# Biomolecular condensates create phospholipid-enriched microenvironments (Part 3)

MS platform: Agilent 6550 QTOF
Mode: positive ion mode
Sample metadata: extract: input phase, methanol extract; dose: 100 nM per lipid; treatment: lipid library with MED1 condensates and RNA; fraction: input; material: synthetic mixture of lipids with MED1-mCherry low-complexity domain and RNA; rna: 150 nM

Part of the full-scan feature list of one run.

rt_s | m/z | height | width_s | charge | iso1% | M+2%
68 | 298.202 | 1.5e4 | 4 | - | - | -
68 | 302.234 | 1.4e4 | 4 | - | - | -
69 | 165.054 | 5.2e4 | 41 | - | - | -
69 | 326.203 | 5.0e4 | 42 | - | - | -
69 | 269.247 | 5.0e4 | 43 | - | - | -
69 | 269.211 | 4.8e4 | 43 | - | - | -
69 | 219.138 | 4.4e4 | 40 | - | - | -
69 | 276.195 | 4.1e4 | 23 | - | - | -
69 | 255.232 | 4.0e4 | 44 | - | - | -
69 | 154.086 | 3.9e4 | 41 | - | - | -
69 | 254.175 | 3.8e4 | 41 | - | - | -
69 | 227.164 | 3.8e4 | 43 | - | - | -
69 | 297.279 | 3.6e4 | 43 | - | - | -
69 | 285.242 | 3.0e4 | 43 | - | - | -
69 | 325.273 | 3.0e4 | 26 | - | - | -
69 | 271.191 | 3.0e4 | 43 | - | - | -
69 | 311.294 | 2.8e4 | 23 | - | - | -
69 | 149.060 | 2.6e4 | 25 | - | - | -
69 | 341.305 | 2.5e4 | 24 | - | - | -
69 | 271.226 | 2.4e4 | 26 | - | - | -
69 | 222.121 | 2.4e4 | 15 | - | - | -
69 | 230.175 | 2.0e4 | 15 | - | - | -
69 | 606.388 | 2.0e4 | 6 | - | - | -
69 | 256.263 | 1.9e4 | 6 | - | - | -
69 | 167.107 | 1.9e4 | 13 | - | - | -
69 | 284.294 | 1.9e4 | 10 | - | - | -
69 | 322.317 | 1.9e4 | 11 | - | - | -
69 | 183.102 | 1.8e4 | 8 | - | - | -
69 | 287.226 | 1.7e4 | 9 | - | - | -
69 | 243.195 | 1.7e4 | 15 | - | - | -
69 | 222.148 | 1.7e4 | 8 | - | - | -
69 | 239.199 | 1.7e4 | 6 | - | - | -
69 | 325.309 | 1.7e4 | 10 | - | - | -
69 | 369.300 | 1.7e4 | 8 | - | - | -
69 | 225.184 | 1.6e4 | 7 | - | - | -
69 | 197.153 | 1.6e4 | 6 | - | - | -
69 | 273.208 | 1.6e4 | 5 | - | - | -
69 | 327.078 | 1.5e4 | 5 | - | - | -
69 | 317.082 | 1.5e4 | 6 | - | - | -
69 | 332.243 | 1.5e4 | 5 | - | - | -
70 | 368.255 | 3.6e4 | 41 | - | - | -
70 | 664.441 | 3.5e4 | 4 | - | - | -
70 | 678.446 | 3.5e4 | 6 | - | - | -
71 | 722.472 | 5.0e4 | 4 | - | - | -
71 | 623.328 | 4.0e4 | 8 | - | - | -
71 | 533.356 | 3.5e4 | 15 | - | - | -
71 | 650.415 | 3.0e4 | 4 | - | - | -
74 | 381.986 | 3.0e4 | 4 | - | - | -
74 | 775.594 | 2.3e4 | 13 | - | - | -
76 | 901.345 | 5.1e4 | 8 | - | - | -
76 | 853.378 | 4.9e4 | 6 | 1 | 55 | -
78 | 922.010 | 1.1e4 | 7 | - | - | -
78 | 683.314 | 1.0e4 | 6 | - | - | -
79 | 30.611 | 1.8e4 | 6 | - | - | -
79 | 31.437 | 1.8e4 | 6 | - | - | -
79 | 30.553 | 1.7e4 | 6 | - | - | -
79 | 1336.574 | 1.5e4 | 5 | 2 | 172 | -
79 | 30.670 | 1.3e4 | 5 | - | - | -
79 | 30.494 | 1.1e4 | 4 | - | - | -
80 | 721.507 | 3.4e4 | 7 | 1 | 50 | 14
80 | 31.556 | 2.8e4 | 6 | - | - | -
80 | 31.497 | 2.7e4 | 6 | - | - | -
80 | 31.616 | 2.2e4 | 6 | - | - | -
80 | 623.386 | 2.1e4 | 5 | 1 | 44 | -
80 | 695.444 | 1.4e4 | 5 | 1 | 55 | -
80 | 31.676 | 1.4e4 | 4 | - | - | -
80 | 101.657 | 1.1e4 | 4 | - | - | -
80 | 101.853 | 1.0e4 | 4 | - | - | -
80 | 586.439 | 1.0e4 | 5 | - | - | -
80 | 1342.925 | 7.7e3 | 4 | - | - | -
80 | 31.735 | 7.4e3 | 4 | - | - | -
80 | 607.391 | 5.3e3 | 4 | - | - | -
80 | 708.511 | 5.2e3 | 4 | - | - | -
81 | 637.306 | 4.6e4 | 6 | 1 | 38 | -
81 | 943.421 | 3.9e4 | 9 | 1 | 61 | 20
81 | 902.897 | 3.3e4 | 7 | - | - | -
81 | 1221.046 | 1.1e4 | 4 | - | - | -
81 | 611.183 | 1.1e4 | 4 | - | - | -
81 | 547.458 | 1.0e4 | 4 | - | - | -
81 | 475.302 | 9.0e3 | 5 | - | - | -
81 | 655.283 | 7.2e3 | 5 | - | - | -
81 | 575.490 | 7.1e3 | 4 | - | - | -
81 | 468.392 | 5.6e3 | 4 | - | - | -
81 | 512.417 | 5.3e3 | 4 | - | - | -
82 | 473.318 | 4.6e4 | 5 | - | - | -
82 | 647.459 | 2.6e4 | 5 | - | - | -
82 | 197.118 | 7.1e3 | 6 | - | - | -
82 | 758.029 | 6.3e3 | 4 | - | - | -
83 | 281.247 | 1.9e4 | 4 | - | - | -
84 | 337.201 | 3.7e4 | 4 | - | - | -
85 | 366.373 | 4.9e4 | 11 | - | - | -
85 | 767.507 | 4.1e4 | 6 | - | - | -
86 | 407.302 | 2.6e4 | 14 | - | - | -
87 | 191.142 | 4.4e4 | 11 | - | - | -
87 | 668.351 | 4.1e4 | 7 | - | - | -
88 | 173.132 | 3.4e4 | 11 | - | - | -
88 | 267.172 | 2.7e4 | 5 | - | - | -
91 | 409.281 | 4.9e4 | 14 | - | - | -
91 | 284.294 | 2.1e4 | 9 | - | - | -
92 | 333.300 | 4.9e4 | 6 | - | - | -
92 | 368.316 | 4.4e4 | 13 | - | - | -
92 | 334.310 | 3.8e4 | 13 | - | - | -
92 | 263.235 | 2.9e4 | 28 | - | - | -
92 | 404.208 | 2.8e4 | 7 | - | - | -
92 | 372.238 | 2.2e4 | 10 | - | - | -
92 | 595.421 | 2.1e4 | 10 | - | - | -
92 | 274.165 | 2.0e4 | 10 | - | - | -
92 | 319.296 | 1.9e4 | 8 | - | - | -
93 | 422.383 | 5.1e4 | 5 | - | - | -
93 | 312.214 | 4.7e4 | 4 | - | - | -
93 | 354.228 | 3.7e4 | 7 | - | - | -
93 | 249.184 | 3.3e4 | 4 | - | - | -
93 | 225.194 | 3.2e4 | 6 | - | - | -
93 | 308.293 | 2.8e4 | 5 | - | - | -
93 | 298.274 | 2.7e4 | 8 | - | - | -
93 | 191.179 | 2.0e4 | 7 | - | - | -
93 | 414.321 | 2.0e4 | 6 | - | - | -
93 | 256.262 | 1.5e4 | 6 | - | - | -
94 | 296.258 | 4.9e4 | 8 | - | - | -
94 | 372.346 | 4.6e4 | 6 | - | - | -
94 | 508.457 | 4.2e4 | 5 | - | - | -
94 | 329.196 | 3.2e4 | 7 | - | - | -
94 | 927.426 | 2.5e4 | 11 | 1 | 65 | -
94 | 366.301 | 2.1e4 | 10 | - | - | -
94 | 279.231 | 1.6e4 | 9 | - | - | -
95 | 480.425 | 3.6e4 | 4 | - | - | -
95 | 363.310 | 3.5e4 | 5 | - | - | -
95 | 237.221 | 2.0e4 | 10 | - | - | -
95 | 422.323 | 1.8e4 | 4 | - | - | -
95 | 290.161 | 1.7e4 | 8 | - | - | -
95 | 341.268 | 1.7e4 | 7 | - | - | -
95 | 504.322 | 1.5e4 | 9 | - | - | -
95 | 121.050 | 1.4e4 | 7 | - | - | -
95 | 387.320 | 1.2e4 | 7 | - | - | -
96 | 564.446 | 2.7e4 | 4 | - | - | -
96 | 89.070 | 2.0e4 | 9 | - | - | -
96 | 123.116 | 1.3e4 | 8 | - | - | -
96 | 268.227 | 1.2e4 | 4 | - | - | -
96 | 215.128 | 1.2e4 | 7 | - | - | -
96 | 275.165 | 1.0e4 | 5 | - | - | -
97 | 175.148 | 3.2e4 | 6 | - | - | -
97 | 223.205 | 3.0e4 | 13 | - | - | -
97 | 242.211 | 2.9e4 | 9 | - | - | -
97 | 295.187 | 2.8e4 | 5 | - | - | -
97 | 295.225 | 2.6e4 | 5 | - | - | -
97 | 538.429 | 2.6e4 | 4 | - | - | -
97 | 444.334 | 2.5e4 | 5 | - | - | -
97 | 291.261 | 1.9e4 | 7 | - | - | -
97 | 271.193 | 1.6e4 | 7 | - | - | -
97 | 930.190 | 1.5e4 | 6 | - | - | -
97 | 336.203 | 1.5e4 | 7 | - | - | -
97 | 307.299 | 1.5e4 | 6 | - | - | -
97 | 251.199 | 1.5e4 | 7 | - | - | -
97 | 179.106 | 1.4e4 | 5 | - | - | -
97 | 253.179 | 1.4e4 | 7 | - | - | -
97 | 212.167 | 1.3e4 | 7 | - | - | -
97 | 404.069 | 1.3e4 | 4 | - | - | -
97 | 337.202 | 1.2e4 | 5 | - | - | -
97 | 135.116 | 1.1e4 | 6 | - | - | -
97 | 99.044 | 1.1e4 | 5 | - | - | -
97 | 300.255 | 1.1e4 | 6 | - | - | -
97 | 221.188 | 1.0e4 | 5 | - | - | -
97 | 353.198 | 9.3e3 | 4 | - | - | -
97 | 171.102 | 8.7e3 | 5 | - | - | -
97 | 952.173 | 8.2e3 | 4 | - | - | -
98 | 260.165 | 5.1e4 | 8 | 1 | 22 | 19
98 | 123.080 | 4.5e4 | 10 | - | - | -
98 | 407.337 | 4.4e4 | 4 | - | - | -
98 | 386.326 | 3.8e4 | 10 | - | - | -
98 | 272.222 | 3.7e4 | 6 | - | - | -
98 | 254.211 | 3.2e4 | 17 | - | - | -
98 | 149.022 | 3.2e4 | 7 | - | - | -
98 | 408.048 | 3.1e4 | 4 | - | - | -
98 | 95.085 | 3.0e4 | 12 | - | - | -
98 | 254.175 | 3.0e4 | 8 | - | - | -
98 | 317.056 | 2.7e4 | 11 | - | - | -
98 | 250.179 | 2.5e4 | 5 | - | - | -
98 | 195.137 | 2.5e4 | 9 | - | - | -
98 | 241.180 | 2.4e4 | 8 | - | - | -
98 | 239.161 | 2.4e4 | 9 | - | - | -
98 | 286.246 | 2.4e4 | 7 | - | - | -
98 | 109.100 | 2.3e4 | 11 | - | - | -
98 | 773.587 | 2.3e4 | 7 | 1 | 66 | -
98 | 432.240 | 2.3e4 | 12 | - | - | -
98 | 97.064 | 2.2e4 | 9 | - | - | -
98 | 267.160 | 2.2e4 | 5 | - | - | -
98 | 213.184 | 2.0e4 | 9 | - | - | -
98 | 211.133 | 2.0e4 | 9 | - | - | -
98 | 213.148 | 2.0e4 | 8 | - | - | -
98 | 197.155 | 1.9e4 | 6 | - | - | -
98 | 169.086 | 1.9e4 | 8 | - | - | -
98 | 311.256 | 1.9e4 | 8 | - | - | -
98 | 355.331 | 1.9e4 | 5 | - | - | -
98 | 121.100 | 1.9e4 | 7 | - | - | -
98 | 313.237 | 1.8e4 | 7 | - | - | -
98 | 332.182 | 1.8e4 | 5 | - | - | -
98 | 335.320 | 1.8e4 | 8 | - | - | -
98 | 314.270 | 1.8e4 | 7 | - | - | -
98 | 325.274 | 1.8e4 | 7 | - | - | -
98 | 229.145 | 1.6e4 | 7 | - | - | -
98 | 370.258 | 1.6e4 | 6 | - | - | -
98 | 416.217 | 1.6e4 | 8 | - | - | -
98 | 297.277 | 1.6e4 | 9 | - | - | -
98 | 137.096 | 1.6e4 | 8 | - | - | -
98 | 223.169 | 1.6e4 | 7 | - | - | -
98 | 141.091 | 1.6e4 | 7 | - | - | -
98 | 299.221 | 1.6e4 | 6 | - | - | -
98 | 342.227 | 1.6e4 | 7 | - | - | -
98 | 384.311 | 1.6e4 | 7 | - | - | -
98 | 171.138 | 1.6e4 | 7 | - | - | -
98 | 354.285 | 1.6e4 | 9 | - | - | -
98 | 167.106 | 1.5e4 | 8 | - | - | -
98 | 436.365 | 1.5e4 | 4 | - | - | -
98 | 257.177 | 1.5e4 | 6 | - | - | -
98 | 149.059 | 1.5e4 | 6 | - | - | -
98 | 230.175 | 1.5e4 | 7 | - | - | -
98 | 236.164 | 1.5e4 | 8 | - | - | -
98 | 240.196 | 1.5e4 | 6 | - | - | -
98 | 153.091 | 1.4e4 | 8 | - | - | -
98 | 227.128 | 1.4e4 | 7 | - | - | -
98 | 179.142 | 1.4e4 | 4 | - | - | -
98 | 280.191 | 1.4e4 | 6 | - | - | -
98 | 111.080 | 1.4e4 | 7 | - | - | -
98 | 320.205 | 1.4e4 | 5 | - | - | -
98 | 327.254 | 1.4e4 | 6 | - | - | -
98 | 111.044 | 1.4e4 | 6 | - | - | -
98 | 276.158 | 1.4e4 | 5 | - | - | -
98 | 354.232 | 1.4e4 | 6 | - | - | -
98 | 269.174 | 1.4e4 | 7 | - | - | -
98 | 165.091 | 1.4e4 | 5 | - | - | -
98 | 302.196 | 1.3e4 | 5 | - | - | -
98 | 246.171 | 1.3e4 | 6 | - | - | -
98 | 285.241 | 1.3e4 | 6 | - | - | -
98 | 223.133 | 1.3e4 | 5 | - | - | -
98 | 304.177 | 1.3e4 | 5 | - | - | -
98 | 355.284 | 1.3e4 | 7 | - | - | -
98 | 197.118 | 1.3e4 | 7 | - | - | -
98 | 647.459 | 1.3e4 | 5 | - | - | -
98 | 139.111 | 1.3e4 | 7 | - | - | -
98 | 272.187 | 1.3e4 | 8 | - | - | -
98 | 241.145 | 1.3e4 | 6 | - | - | -
98 | 265.180 | 1.3e4 | 5 | - | - | -
98 | 388.340 | 1.3e4 | 5 | - | - | -
98 | 251.167 | 1.3e4 | 6 | - | - | -
98 | 269.139 | 1.2e4 | 5 | - | - | -
98 | 292.225 | 1.2e4 | 7 | - | - | -
98 | 342.301 | 1.2e4 | 7 | - | - | -
98 | 259.157 | 1.2e4 | 6 | - | - | -
98 | 288.182 | 1.2e4 | 6 | - | - | -
98 | 322.293 | 1.2e4 | 6 | - | - | -
98 | 219.174 | 1.2e4 | 6 | - | - | -
98 | 332.204 | 1.2e4 | 7 | - | - | -
98 | 199.096 | 1.1e4 | 4 | - | - | -
98 | 341.195 | 1.1e4 | 6 | - | - | -
98 | 372.313 | 1.1e4 | 5 | - | - | -
98 | 254.142 | 1.1e4 | 5 | - | - | -
98 | 151.110 | 1.1e4 | 5 | - | - | -
98 | 161.096 | 1.1e4 | 5 | - | - | -
98 | 221.152 | 1.1e4 | 5 | - | - | -
98 | 207.137 | 1.1e4 | 5 | - | - | -
98 | 163.075 | 1.1e4 | 5 | - | - | -
98 | 341.305 | 1.0e4 | 6 | - | - | -
98 | 168.102 | 1.0e4 | 6 | - | - | -
98 | 253.144 | 1.0e4 | 5 | - | - | -
98 | 216.159 | 1.0e4 | 5 | - | - | -
98 | 155.070 | 1.0e4 | 4 | - | - | -
98 | 278.177 | 9.9e3 | 5 | - | - | -
98 | 309.172 | 9.8e3 | 5 | - | - | -
98 | 367.318 | 9.6e3 | 4 | - | - | -
98 | 119.085 | 9.2e3 | 5 | - | - | -
98 | 298.202 | 9.0e3 | 5 | - | - | -
98 | 335.222 | 8.8e3 | 5 | - | - | -
98 | 302.233 | 8.6e3 | 4 | - | - | -
98 | 301.207 | 8.6e3 | 4 | - | - | -
99 | 608.474 | 5.3e4 | 4 | - | - | -
99 | 464.358 | 4.5e4 | 4 | - | - | -
99 | 444.379 | 4.0e4 | 16 | 1 | 29 | -
99 | 410.348 | 2.9e4 | 5 | - | - | -
99 | 309.210 | 2.7e4 | 9 | - | - | -
99 | 173.083 | 2.3e4 | 6 | - | - | -
99 | 307.201 | 2.2e4 | 8 | - | - | -
99 | 258.206 | 2.1e4 | 8 | - | - | -
99 | 285.205 | 2.0e4 | 5 | - | - | -
99 | 629.152 | 2.0e4 | 13 | - | - | -
99 | 183.101 | 1.9e4 | 7 | - | - | -
99 | 313.163 | 1.8e4 | 5 | - | - | -
99 | 236.129 | 1.7e4 | 6 | - | - | -
99 | 383.984 | 1.6e4 | 8 | - | - | -
99 | 199.169 | 1.6e4 | 9 | - | - | -
99 | 346.010 | 1.6e4 | 7 | - | - | -
99 | 323.186 | 1.6e4 | 7 | - | - | -
99 | 316.284 | 1.5e4 | 4 | - | - | -
99 | 115.075 | 1.4e4 | 7 | - | - | -
99 | 217.108 | 1.3e4 | 6 | - | - | -
99 | 256.192 | 1.3e4 | 4 | - | - | -
99 | 312.254 | 1.3e4 | 5 | - | - | -
99 | 235.169 | 1.3e4 | 8 | - | - | -
99 | 183.138 | 1.2e4 | 5 | - | - | -
99 | 428.382 | 1.2e4 | 5 | - | - | -
99 | 196.169 | 1.2e4 | 7 | - | - | -
99 | 281.175 | 1.2e4 | 4 | - | - | -
99 | 277.214 | 1.1e4 | 6 | - | - | -
99 | 185.153 | 1.1e4 | 5 | - | - | -
99 | 139.076 | 1.0e4 | 6 | - | - | -
99 | 358.296 | 9.8e3 | 4 | - | - | -
99 | 328.212 | 9.7e3 | 4 | - | - | -
99 | 404.337 | 9.3e3 | 5 | - | - | -
99 | 369.256 | 8.7e3 | 4 | - | - | -
99 | 157.086 | 8.5e3 | 4 | - | - | -
100 | 518.065 | 4.8e4 | 4 | - | - | -
100 | 473.266 | 1.1e4 | 7 | - | - | -
101 | 573.092 | 5.2e4 | 3 | - | - | -
101 | 517.070 | 3.9e4 | 5 | - | - | -
101 | 242.176 | 2.3e4 | 11 | - | - | -
101 | 402.321 | 1.2e4 | 7 | - | - | -
101 | 278.211 | 1.1e4 | 7 | - | - | -
102 | 172.133 | 4.5e4 | 4 | - | - | -
102 | 172.097 | 3.1e4 | 62 | - | - | -
104 | 257.221 | 3.7e4 | 4 | - | - | -
104 | 224.165 | 2.4e4 | 5 | - | - | -
104 | 943.421 | 1.5e4 | 6 | - | - | -
105 | 187.072 | 4.4e4 | 23 | - | - | -
105 | 678.478 | 3.2e4 | 4 | - | - | -
105 | 177.087 | 2.7e4 | 24 | - | - | -
105 | 247.093 | 2.0e4 | 27 | - | - | -
106 | 281.247 | 3.2e4 | 29 | - | - | -
106 | 253.215 | 1.8e4 | 43 | - | - | -
108 | 380.014 | 4.7e4 | 12 | - | - | -
108 | 730.568 | 4.7e4 | 5 | - | - | -
108 | 722.506 | 3.2e4 | 4 | - | - | -
108 | 251.186 | 2.5e4 | 6 | - | - | -
110 | 150.988 | 2.5e4 | 14 | - | - | -
111 | 788.609 | 5.0e4 | 7 | 1 | 51 | -
111 | 590.206 | 2.3e4 | 6 | - | - | -
111 | 573.180 | 2.0e4 | 6 | - | - | -
112 | 292.114 | 2.9e4 | 26 | - | - | -
112 | 314.096 | 1.3e4 | 30 | - | - | -
114 | 722.096 | 1.5e4 | 9 | - | - | -
114 | 930.151 | 1.2e4 | 7 | - | - | -
114 | 143.081 | 1.2e4 | 11 | - | - | -
115 | 774.592 | 4.9e4 | 32 | 1 | 33 | -
115 | 255.159 | 3.6e4 | 24 | - | - | -
115 | 89.034 | 3.0e4 | 60 | - | - | -
115 | 329.095 | 2.5e4 | 30 | - | - | -
115 | 473.265 | 1.4e4 | 41 | - | - | -
115 | 242.034 | 1.4e4 | 6 | - | - | -
116 | 131.081 | 3.8e4 | 22 | - | - | -
116 | 371.075 | 2.1e4 | 21 | - | - | -
116 | 272.187 | 1.8e4 | 16 | - | - | -
116 | 268.067 | 1.7e4 | 8 | - | - | -
116 | 169.086 | 1.5e4 | 22 | - | - | -
116 | 342.304 | 1.4e4 | 46 | - | - | -
116 | 249.109 | 1.1e4 | 8 | - | - | -
116 | 185.117 | 1.1e4 | 32 | - | - | -
116 | 374.290 | 9.9e3 | 32 | - | - | -
117 | 149.022 | 4.7e4 | 19 | - | - | -
117 | 321.129 | 4.3e4 | 32 | - | - | -
117 | 227.199 | 3.6e4 | 31 | - | - | -
117 | 227.164 | 3.3e4 | 23 | - | - | -
117 | 241.182 | 3.2e4 | 25 | - | - | -
117 | 299.258 | 3.0e4 | 39 | - | - | -
117 | 159.076 | 3.0e4 | 27 | - | - | -
117 | 297.242 | 3.0e4 | 41 | - | - | -
117 | 368.255 | 2.6e4 | 69 | - | - | -
117 | 647.459 | 2.5e4 | 20 | 1 | 49 | -
117 | 327.289 | 2.4e4 | 47 | - | - | -
117 | 313.237 | 2.3e4 | 48 | - | - | -
117 | 279.160 | 2.3e4 | 20 | - | - | -
117 | 149.059 | 2.3e4 | 26 | - | - | -
117 | 213.184 | 2.3e4 | 42 | - | - | -
117 | 271.226 | 2.3e4 | 37 | - | - | -
117 | 370.258 | 2.0e4 | 43 | - | - | -
117 | 243.159 | 1.8e4 | 31 | - | - | -
117 | 370.224 | 1.7e4 | 4 | - | - | -
117 | 223.169 | 1.7e4 | 15 | - | - | -
117 | 355.286 | 1.7e4 | 42 | - | - | -
117 | 203.105 | 1.7e4 | 20 | - | - | -
117 | 211.132 | 1.6e4 | 30 | - | - | -
117 | 629.152 | 1.6e4 | 10 | - | - | -
117 | 192.086 | 1.6e4 | 10 | - | - | -
117 | 301.239 | 1.6e4 | 31 | - | - | -
117 | 111.044 | 1.6e4 | 19 | - | - | -
117 | 330.265 | 1.5e4 | 42 | - | - | -
117 | 167.106 | 1.5e4 | 30 | - | - | -
117 | 109.101 | 1.4e4 | 26 | - | - | -
117 | 192.069 | 1.4e4 | 5 | - | - | -
117 | 199.169 | 1.4e4 | 35 | - | - | -
117 | 363.362 | 1.4e4 | 23 | - | - | -
117 | 225.184 | 1.3e4 | 39 | - | - | -
117 | 259.193 | 1.3e4 | 32 | - | - | -
117 | 197.117 | 1.3e4 | 29 | - | - | -
117 | 338.234 | 1.2e4 | 21 | - | - | -
117 | 227.129 | 1.2e4 | 45 | - | - | -
117 | 165.090 | 1.2e4 | 30 | - | - | -
117 | 220.142 | 1.2e4 | 15 | - | - | -
117 | 301.209 | 1.2e4 | 14 | - | - | -
117 | 372.239 | 1.2e4 | 28 | - | - | -
117 | 197.153 | 1.2e4 | 42 | - | - | -
117 | 289.247 | 1.1e4 | 22 | - | - | -
117 | 346.260 | 1.1e4 | 37 | - | - | -
